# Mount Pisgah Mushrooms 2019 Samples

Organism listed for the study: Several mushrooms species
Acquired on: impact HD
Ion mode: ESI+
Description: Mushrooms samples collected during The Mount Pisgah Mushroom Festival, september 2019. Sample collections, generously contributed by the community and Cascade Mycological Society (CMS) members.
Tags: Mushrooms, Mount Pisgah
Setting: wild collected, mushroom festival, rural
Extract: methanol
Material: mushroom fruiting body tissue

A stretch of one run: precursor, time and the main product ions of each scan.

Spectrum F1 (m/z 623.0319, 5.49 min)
623.030 (100), 558.016 (24), 541.009 (7), 540.003 (83), 477.984 (36), 475.989 (17), 457.979 (6), 455.981 (15), 422.294 (8), 415.968 (12), 413.970 (8), 395.957 (4), 393.961 (18), 353.947 (5), 351.951 (7), 331.943 (8), 125.966 (6)

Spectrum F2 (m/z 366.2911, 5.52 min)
135.092 (5), 123.091 (4), 121.073 (5), 119.059 (4), 109.073 (10), 107.058 (4), 104.043 (27), 95.056 (16), 93.040 (7), 91.026 (4), 88.082 (8), 87.033 (6), 87.014 (19), 86.029 (100), 81.039 (10), 79.024 (4), 69.001 (4), 67.021 (7)

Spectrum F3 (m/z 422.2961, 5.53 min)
422.297 (100), 420.272 (5), 419.280 (4), 374.253 (4), 355.254 (4), 310.166 (8), 303.221 (6), 301.170 (9), 296.281 (18), 252.217 (5), 250.111 (5), 189.139 (5), 184.797 (4), 179.125 (12), 144.057 (16), 133.078 (8), 132.055 (6), 122.069 (5), 105.040 (13), 88.081 (5)

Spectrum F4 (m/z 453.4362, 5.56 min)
451.308 (13), 355.213 (11), 349.320 (16), 348.319 (62), 337.263 (35), 261.204 (10), 243.194 (13), 224.184 (15), 212.177 (10), 210.168 (10), 198.166 (28), 194.979 (10), 184.150 (22), 170.132 (20), 156.116 (12), 121.074 (12), 109.074 (22), 107.059 (12), 105.040 (11), 95.057 (18), 88.082 (100), 81.040 (16)

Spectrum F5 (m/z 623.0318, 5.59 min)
623.032 (100), 559.020 (5), 558.015 (27), 541.004 (7), 540.002 (89), 478.980 (4), 477.984 (33), 475.988 (17), 457.981 (6), 455.983 (15), 415.968 (9), 413.971 (12), 395.957 (4), 393.961 (19), 353.945 (4), 351.952 (6), 331.945 (11), 291.925 (4), 289.932 (6), 269.924 (4), 125.966 (5)

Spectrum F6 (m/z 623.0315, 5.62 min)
623.032 (100), 559.016 (4), 558.015 (28), 541.006 (7), 540.005 (85), 477.986 (34), 475.990 (20), 457.975 (6), 455.983 (16), 415.965 (12), 413.973 (10), 393.963 (18), 351.951 (9), 331.945 (9), 289.931 (7)

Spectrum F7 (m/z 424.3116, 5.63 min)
424.311 (100), 422.293 (11), 421.285 (3), 389.273 (1), 365.183 (5), 327.129 (1), 313.184 (2), 312.184 (2), 281.124 (2), 265.178 (1), 257.101 (1), 191.096 (2), 174.077 (1), 173.112 (2), 145.023 (1)

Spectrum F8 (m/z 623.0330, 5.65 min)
623.032 (100), 558.014 (28), 541.010 (7), 540.004 (83), 477.983 (34), 475.989 (22), 457.977 (7), 455.981 (17), 415.966 (12), 413.971 (17), 393.961 (16), 373.957 (4), 353.942 (5), 351.950 (6), 331.940 (9), 289.934 (7)

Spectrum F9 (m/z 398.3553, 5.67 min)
333.225 (4), 277.206 (4), 122.071 (23), 105.042 (35), 95.056 (6), 89.084 (5), 88.082 (100), 71.054 (5)

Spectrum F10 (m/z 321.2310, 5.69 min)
321.231 (29), 265.165 (35), 180.126 (10), 179.123 (100), 135.056 (10), 124.060 (5), 123.054 (71), 109.037 (13)

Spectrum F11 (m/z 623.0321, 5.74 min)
623.031 (100), 558.013 (24), 541.003 (12), 540.003 (81), 477.985 (28), 475.989 (14), 455.984 (11), 415.964 (12), 413.967 (9), 395.960 (4), 393.962 (17), 353.945 (5), 351.951 (5), 333.937 (4), 331.943 (7), 329.949 (5), 289.932 (5)

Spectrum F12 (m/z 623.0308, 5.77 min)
623.032 (100), 620.441 (5), 558.015 (29), 541.007 (6), 540.004 (78), 477.986 (33), 475.990 (15), 455.983 (17), 415.962 (10), 413.970 (15), 393.963 (18), 351.949 (8), 333.938 (5), 331.943 (8), 290.915 (5), 289.931 (5), 125.969 (4)
